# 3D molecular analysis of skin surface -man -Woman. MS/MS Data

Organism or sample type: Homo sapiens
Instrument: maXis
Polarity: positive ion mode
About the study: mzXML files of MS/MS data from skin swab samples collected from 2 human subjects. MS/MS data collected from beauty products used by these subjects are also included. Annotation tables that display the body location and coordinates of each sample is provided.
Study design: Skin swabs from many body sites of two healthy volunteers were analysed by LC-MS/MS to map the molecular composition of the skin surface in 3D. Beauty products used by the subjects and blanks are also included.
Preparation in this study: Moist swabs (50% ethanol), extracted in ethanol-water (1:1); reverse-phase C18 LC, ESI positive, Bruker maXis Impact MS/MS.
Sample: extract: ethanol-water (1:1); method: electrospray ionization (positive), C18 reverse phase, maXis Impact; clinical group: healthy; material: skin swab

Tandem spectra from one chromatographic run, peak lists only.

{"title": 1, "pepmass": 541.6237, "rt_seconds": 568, "Mz": [158.960,190.059,200.948,226.947,240.194,260.172,264.203,266.991,269.998,270.979,300.267,305.148,327.770,333.225,336.940,338.956,342.205,404.909,406.962,426.240,432.027,475.954,503.284,537.274,537.809,538.354,539.274,539.333], "height": [27,30,26,91,40,24,39,28,26,100,26,29,32,24,28,41,26,22,38,24,26,24,24,23,33,22,58,23]}

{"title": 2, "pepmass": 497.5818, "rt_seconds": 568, "Mz": [90.982,135.003,174.074,203.908,226.952,236.242,255.228,268.258,270.266,275.158,294.946,296.938,299.219,302.792,317.080,354.003,362.931,381.161,393.875,430.911,460.459,477.370,486.398,495.261,495.374,495.433,495.560,495.887], "height": [21,17,15,17,100,13,17,18,25,16,15,14,12,11,20,19,30,14,14,13,15,12,12,23,33,15,17,18]}

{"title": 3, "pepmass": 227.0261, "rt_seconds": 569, "Mz": [78.871,158.817,158.962,170.081,185.118,197.104,210.127,211.123,212.937,225.115], "height": [4,18,100,19,28,20,21,8,7,24]}

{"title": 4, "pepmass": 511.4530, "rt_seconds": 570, "Mz": [142.938,144.826,144.891,216.927,243.950,243.971,265.956,270.973,308.956,309.974,317.123,349.257,381.270,382.981,453.793,469.370,470.233,504.316,508.315,508.355,508.395,509.234,509.324,509.378,509.423], "height": [100,21,23,24,23,12,21,21,23,20,38,34,21,5,25,27,21,26,23,22,22,21,23,24,37]}

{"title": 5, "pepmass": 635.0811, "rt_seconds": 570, "Mz": [140.048,184.885,226.948,229.760,229.926,246.105,255.263,265.958,326.993,362.928,364.925,366.294,386.975,391.194,429.921,430.908,508.149,532.861,553.323,569.323,571.328,631.430,632.326,632.454,633.124,633.334,633.429,633.463], "height": [38,34,53,30,25,26,29,39,26,57,30,27,34,30,30,100,38,40,26,31,25,26,30,25,25,25,31,44]}

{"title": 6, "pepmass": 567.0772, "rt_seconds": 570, "Mz": [127.035,134.018,138.164,143.026,155.177,158.966,226.951,293.250,298.965,323.920,333.974,362.927,363.968,382.051,395.144,430.243,430.919,431.912,487.361,498.893,529.824,532.861,534.295,564.259,565.223,565.304,565.373,565.448], "height": [15,24,25,15,22,30,100,17,14,34,22,19,19,17,21,22,23,40,17,16,16,18,15,21,15,15,15,22]}

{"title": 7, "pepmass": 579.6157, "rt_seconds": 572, "Mz": [99.994,164.921,166.917,175.131,207.937,210.927,212.919,234.087,257.247,266.241,266.881,270.977,282.270,310.903,313.089,315.004,367.170,374.893,379.916,403.149,465.923,469.171,494.829,508.116,511.283,563.469,564.764,576.382], "height": [32,100,32,55,40,33,27,28,29,28,28,29,27,30,40,40,39,29,36,27,35,27,30,27,62,29,29,45]}

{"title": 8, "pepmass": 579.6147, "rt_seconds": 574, "Mz": [108.080,142.933,151.126,162.134,164.917,166.909,176.062,176.146,210.925,211.924,214.003,264.267,345.067,350.187,377.973,379.922,406.331,408.247,439.753,440.951,450.973,454.928,478.927,511.282,512.854,551.787,570.437,577.861], "height": [17,19,19,17,100,22,19,25,19,25,19,19,17,23,18,18,19,22,26,18,18,17,27,18,24,25,19,20]}

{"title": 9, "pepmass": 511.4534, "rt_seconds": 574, "Mz": [119.087,133.978,142.938,145.034,191.961,231.119,236.878,242.909,243.939,255.129,268.965,270.976,309.987,311.959,316.081,401.321,425.122,452.229,467.349,479.328,507.820,508.319,509.242,509.336,509.408], "height": [19,14,100,10,18,28,17,20,24,20,29,22,17,20,23,19,20,18,23,28,17,18,12,27,16]}

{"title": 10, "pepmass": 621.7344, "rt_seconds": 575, "Mz": [117.088,124.915,127.147,135.002,159.133,164.919,166.912,184.889,197.224,214.781,217.197,226.949,255.267,256.153,256.278,257.285,286.960,291.223,313.309,414.949,420.896,523.900,542.934,598.019,615.650,615.901,618.430,619.524], "height": [42,25,25,28,24,56,30,30,71,28,25,25,42,30,27,33,28,28,100,36,25,26,25,28,27,27,45,37]}

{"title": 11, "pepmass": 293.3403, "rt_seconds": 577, "Mz": [100.074,102.091,120.866,125.054,151.195,158.961,160.133,160.179,160.966,161.134,226.948,227.012,228.965,255.148,266.989,273.219,274.216,291.142,291.196], "height": [11,8,10,11,3,27,100,4,4,11,28,4,7,5,7,23,10,6,10]}

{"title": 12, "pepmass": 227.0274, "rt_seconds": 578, "Mz": [83.089,90.974,130.067,131.083,158.963,161.886,162.200,173.801,196.934,197.104,198.111,201.139,210.115,225.043], "height": [39,30,43,44,100,21,20,35,41,47,29,32,42,40]}

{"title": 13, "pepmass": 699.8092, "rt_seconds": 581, "Mz": [119.999,158.962,184.977,203.786,222.030,226.951,265.262,288.185,362.830,362.922,368.969,373.247,430.914,436.115,510.241,515.658,533.890,562.487,566.896,582.416,669.494,670.481,673.112,695.482,696.343,696.669,697.452,697.536], "height": [29,29,28,37,28,27,29,32,29,73,27,31,100,35,26,27,25,73,53,31,42,27,31,28,29,30,48,26]}

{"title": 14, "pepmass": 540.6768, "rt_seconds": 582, "Mz": [122.011,201.956,226.943,233.233,250.254,264.273,265.958,268.956,270.978,271.975,333.945,336.915,336.944,338.960,339.055,381.297,384.802,404.022,406.943,415.075,474.939,474.978,492.474,504.518,504.965,505.477,522.484,523.489], "height": [20,28,22,17,97,23,28,19,100,19,17,19,29,18,21,21,17,17,16,18,17,17,36,17,16,17,60,17]}

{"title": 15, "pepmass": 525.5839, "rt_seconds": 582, "Mz": [135.006,142.969,175.110,206.193,241.946,255.975,320.865,331.093,388.832,404.253,414.819,446.775,451.405,456.994,458.736,483.336,485.175,502.115,522.604,522.650,522.808,523.609], "height": [62,90,65,46,44,68,70,41,59,51,64,54,27,70,64,57,44,71,70,100,75,41]}

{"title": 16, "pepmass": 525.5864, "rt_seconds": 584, "Mz": [125.018,141.018,180.037,217.103,249.189,264.924,265.961,301.212,318.986,319.985,368.984,389.394,389.941,393.334,435.990,451.380,456.123,462.237,494.025,523.586], "height": [49,57,38,57,100,79,56,54,60,52,81,27,54,68,63,56,71,62,78,40]}

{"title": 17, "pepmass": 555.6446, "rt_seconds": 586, "Mz": [134.997,137.099,158.842,216.043,226.947,262.946,271.960,352.915,354.022,362.928,420.896,424.033,485.333,486.123,491.221,510.493,511.280,518.481,522.858,524.908,551.775,552.357,552.646,553.296,553.365,553.394,553.435,553.852], "height": [31,53,29,30,48,50,40,34,39,44,100,28,43,40,30,36,29,33,40,48,29,31,40,64,31,37,60,42]}

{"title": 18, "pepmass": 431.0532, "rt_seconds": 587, "Mz": [158.961,162.045,174.219,216.927,226.950,226.981,227.953,258.942,292.910,294.940,310.279,311.286,312.294,313.283,322.021,341.294,345.020,352.908,361.236,362.925,389.386,428.313,428.383,429.257,429.314], "height": [7,9,5,8,100,10,9,5,7,9,8,7,6,5,6,5,4,6,7,15,8,5,5,7,20]}

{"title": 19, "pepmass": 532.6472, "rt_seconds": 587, "Mz": [150.015,191.067,217.077,219.081,226.961,234.136,260.963,270.970,283.295,315.025,328.892,341.341,396.974,399.925,415.022,464.941,466.315,467.084,474.090,495.229,529.335,529.380,529.554,530.321,530.503,530.892,530.988,532.640], "height": [53,65,40,100,58,48,53,47,79,65,44,53,79,69,42,71,71,45,42,47,77,52,79,68,76,65,55,37]}

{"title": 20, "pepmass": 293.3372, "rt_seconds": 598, "Mz": [90.979,98.095,106.905,111.145,133.009,140.112,142.120,145.995,158.963,159.056,160.132,205.085,226.950,247.187,253.132,273.212,277.953,291.146], "height": [15,14,7,12,20,13,12,13,80,4,100,11,24,10,12,30,11,15]}

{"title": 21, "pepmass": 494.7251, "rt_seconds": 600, "Mz": [134.037,134.997,158.963,226.949,242.288,265.026,268.301,270.310,270.974,271.978,296.323,298.351,303.193,329.348,360.025,362.928,396.072,409.151,425.171,443.352,455.131,472.231,491.311,492.136,492.301,492.547,492.582,493.223], "height": [52,39,48,84,68,37,56,100,77,31,38,60,46,28,31,49,43,41,36,52,31,46,36,30,39,90,64,32]}

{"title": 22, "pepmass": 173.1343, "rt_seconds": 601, "Mz": [132.072], "height": [100]}

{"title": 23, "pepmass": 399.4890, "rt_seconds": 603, "Mz": [175.106,180.885,201.070,220.064,255.194,266.106,282.249,283.266,295.194,296.292,296.820,297.293,298.313,311.286,312.303,322.041,345.344,357.154,378.275,380.196,397.221,397.328,397.463], "height": [28,42,23,25,6,28,23,30,27,100,6,27,23,22,25,17,17,26,35,23,19,40,25]}

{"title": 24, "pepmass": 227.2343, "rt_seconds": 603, "Mz": [111.074,115.962,185.119,211.115,212.114,212.134,225.209], "height": [85,72,72,70,83,100,76]}

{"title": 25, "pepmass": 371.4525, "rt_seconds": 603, "Mz": [121.096,123.119,133.042,135.111,136.116,145.098,148.114,158.124,161.133,169.216,172.802,173.131,175.147,180.179,201.163,203.183,205.193,233.223,267.276,268.264,279.934,283.260,311.231,331.366,339.805,355.317,369.350,369.422], "height": [20,23,32,26,20,24,18,21,26,28,24,24,62,19,22,31,30,21,33,42,27,26,30,21,33,19,100,24]}

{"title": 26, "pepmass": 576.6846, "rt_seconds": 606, "Mz": [133.991,134.018,139.024,164.025,226.944,242.926,247.034,269.989,300.999,301.960,309.107,346.179,405.332,432.898,446.895,471.003,501.935,510.252,527.968,529.936,537.401,538.393,546.768,556.850,573.310,573.401,574.383,574.430], "height": [69,90,63,94,78,90,69,84,92,73,78,29,69,55,76,45,67,69,100,53,63,63,92,55,88,55,88,69]}

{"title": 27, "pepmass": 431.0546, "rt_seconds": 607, "Mz": [100.124,124.161,158.981,178.003,226.952,227.232,227.988,228.265,251.022,260.787,270.971,291.048,298.059,361.090,365.112,365.204,415.287,420.335,429.175,429.215,429.310,429.340], "height": [15,21,19,14,100,6,9,8,7,14,15,24,21,16,12,19,14,6,17,18,16,17]}

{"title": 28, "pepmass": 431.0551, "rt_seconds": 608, "Mz": [158.967,207.838,220.912,226.949,227.964,228.951,229.168,253.880,267.061,268.954,294.934,325.327,343.910,365.098,366.102,428.278,429.172,429.275,429.333], "height": [31,21,8,100,29,9,12,19,19,24,23,26,5,22,17,31,30,37,18]}
